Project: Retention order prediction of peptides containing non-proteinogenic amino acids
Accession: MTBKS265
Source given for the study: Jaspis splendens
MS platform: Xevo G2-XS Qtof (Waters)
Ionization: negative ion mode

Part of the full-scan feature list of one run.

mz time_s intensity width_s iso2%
145.935 865 4.2e2 2 -
125.872 865 4.4e2 2 -
137.007 865 2.4e2 1 -
146.934 865 5.1e2 1 -
207.835 866 3.1e2 1 -
235.927 866 6.1e2 3 -
102.944 866 2.9e2 1 -
91.008 866 2.8e2 1 -
195.810 866 4.1e2 1 -
116.928 867 5.4e2 1 -
101.939 867 3.9e2 4 -
235.930 867 4.2e2 1 -
195.817 868 3.4e2 0 -
101.943 868 3.5e2 1 -
145.927 868 3.6e2 1 -
91.007 868 2.9e2 1 -
125.871 868 2.8e2 0 -
116.929 868 5.3e2 2 -
96.963 868 2.8e2 1 -
197.812 869 4.5e2 1 -
207.929 869 2.7e2 1 -
217.864 869 2.5e2 0 -
101.941 870 2.8e2 2 -
342.820 870 2.8e2 1 -
125.871 871 2.7e2 1 -
235.927 871 4.9e2 2 -
102.947 871 5.3e2 1 -
195.810 871 3.5e2 3 -
207.839 871 2.5e2 1 -
146.936 871 5.0e2 2 -
101.941 871 2.6e2 3 -
91.008 872 2.8e2 1 -
197.808 872 5.8e2 6 -
195.815 872 3.0e2 4 -
207.933 872 2.6e2 2 -
91.003 873 5.7e2 2 -
102.950 874 3.5e2 2 -
307.857 874 2.7e2 1 -
197.805 874 2.5e2 1 -
146.932 874 2.5e2 1 -
205.848 875 3.3e2 1 -
102.954 875 2.6e2 0 -
146.944 875 5.8e2 1 -
101.941 875 4.5e2 1 -
307.862 875 2.5e2 1 -
195.812 875 5.4e2 1 -
116.928 876 3.5e2 2 -
145.934 877 5.8e2 1 -
125.875 877 4.8e2 1 -
101.940 877 3.4e2 2 -
307.856 877 2.9e2 1 -
207.929 877 3.0e2 1 -
101.944 877 4.5e2 1 -
91.006 877 2.6e2 1 -
352.858 878 3.9e2 1 -
91.002 878 3.6e2 1 -
197.810 878 3.4e2 1 -
235.925 878 4.8e2 5 -
307.859 878 2.4e2 1 -
125.871 878 4.2e2 1 -
197.806 878 3.0e2 2 -
101.942 879 3.0e2 1 -
195.809 879 2.6e2 1 -
101.938 879 2.8e2 1 -
91.003 879 2.6e2 2 -
195.812 880 3.2e2 1 -
174.958 880 2.7e2 0 -
197.804 880 5.0e2 1 -
207.841 881 2.6e2 1 -
195.810 881 3.4e2 1 -
102.949 881 4.6e2 2 -
96.957 882 2.8e2 1 -
235.923 882 4.3e2 1 -
127.874 882 2.5e2 1 -
263.866 882 2.5e2 1 -
116.928 883 4.0e2 2 -
102.943 883 2.7e2 1 -
116.931 883 3.8e2 1 -
101.940 883 4.0e2 2 -
199.804 883 2.4e2 1 -
146.941 883 5.2e2 1 -
235.927 883 5.0e2 2 -
225.899 884 2.9e2 0 -
207.837 884 2.6e2 1 -
116.931 884 4.3e2 1 -
91.009 884 2.5e2 1 -
307.870 885 2.8e2 0 -
197.809 885 3.7e2 5 -
145.934 885 4.0e2 2 -
145.927 885 5.5e2 3 -
116.925 885 2.6e2 1 -
91.002 885 4.4e2 1 -
217.858 885 2.7e2 1 -
235.921 886 5.8e2 2 -
352.855 886 2.9e2 3 -
102.948 886 5.3e2 2 -
146.938 886 5.8e2 1 -
116.931 886 3.2e2 2 -
199.803 886 2.8e2 1 -
195.810 887 3.8e2 2 -
